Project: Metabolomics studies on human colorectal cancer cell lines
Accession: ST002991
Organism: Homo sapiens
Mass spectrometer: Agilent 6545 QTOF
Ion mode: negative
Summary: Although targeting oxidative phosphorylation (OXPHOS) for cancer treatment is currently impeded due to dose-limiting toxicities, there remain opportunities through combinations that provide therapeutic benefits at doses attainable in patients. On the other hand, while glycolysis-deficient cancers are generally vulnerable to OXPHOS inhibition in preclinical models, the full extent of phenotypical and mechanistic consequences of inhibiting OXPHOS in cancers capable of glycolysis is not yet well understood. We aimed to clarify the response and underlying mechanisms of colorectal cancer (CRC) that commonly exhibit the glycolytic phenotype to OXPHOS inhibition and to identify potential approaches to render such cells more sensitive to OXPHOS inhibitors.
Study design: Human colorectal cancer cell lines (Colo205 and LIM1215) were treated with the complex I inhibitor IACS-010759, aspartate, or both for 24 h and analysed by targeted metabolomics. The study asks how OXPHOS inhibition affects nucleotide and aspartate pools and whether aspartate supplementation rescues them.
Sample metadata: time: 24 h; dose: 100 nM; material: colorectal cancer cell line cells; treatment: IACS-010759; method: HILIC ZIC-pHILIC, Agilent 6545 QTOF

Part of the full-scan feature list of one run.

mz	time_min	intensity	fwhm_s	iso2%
323.048	17.49	5.1e3	20	-
375.971	17.49	4.9e3	8	-
164.000	17.49	3.1e3	24	-
269.963	17.49	2.8e3	19	-
209.002	17.49	2.7e3	15	-
208.984	17.50	4.8e3	16	-
234.921	17.50	2.8e3	14	-
375.949	17.51	1.0e4	16	-
335.934	17.51	4.2e3	16	-
267.090	17.51	3.3e3	20	-
444.993	17.51	2.6e3	14	-
345.000	17.51	2.5e3	60	-
710.046	17.52	4.1e3	20	-
394.997	17.52	3.1e3	16	-
229.971	17.52	2.4e3	17	-
613.138	17.54	9.3e3	19	-
632.068	17.54	2.4e3	19	-
481.890	17.54	2.2e3	14	-
114.020	17.55	2.5e3	21	-
441.898	17.56	2.9e3	16	-
650.036	17.57	6.9e3	18	-
156.946	17.57	5.5e3	76	-
672.016	17.57	4.4e3	18	-
120.053	17.58	5.0e3	38	-
233.942	17.58	2.8e3	24	-
755.997	17.58	2.6e3	18	-
672.047	17.59	2.5e3	6	-
560.897	17.60	6.7e3	6	-
594.960	17.60	2.4e3	197	-
112.040	17.64	2.6e3	21	-
79.003	17.65	2.2e3	51	-
352.097	17.67	2.9e3	28	-
234.922	17.68	3.7e3	6	-
234.939	17.68	2.4e3	6	-
214.066	17.74	8.6e3	20	-
71.014	17.74	4.3e3	14	-
117.033	17.76	9.9e3	17	-
168.990	17.76	2.9e3	15	-
129.019	17.77	7.9e3	19	-
103.040	17.77	2.7e3	19	-
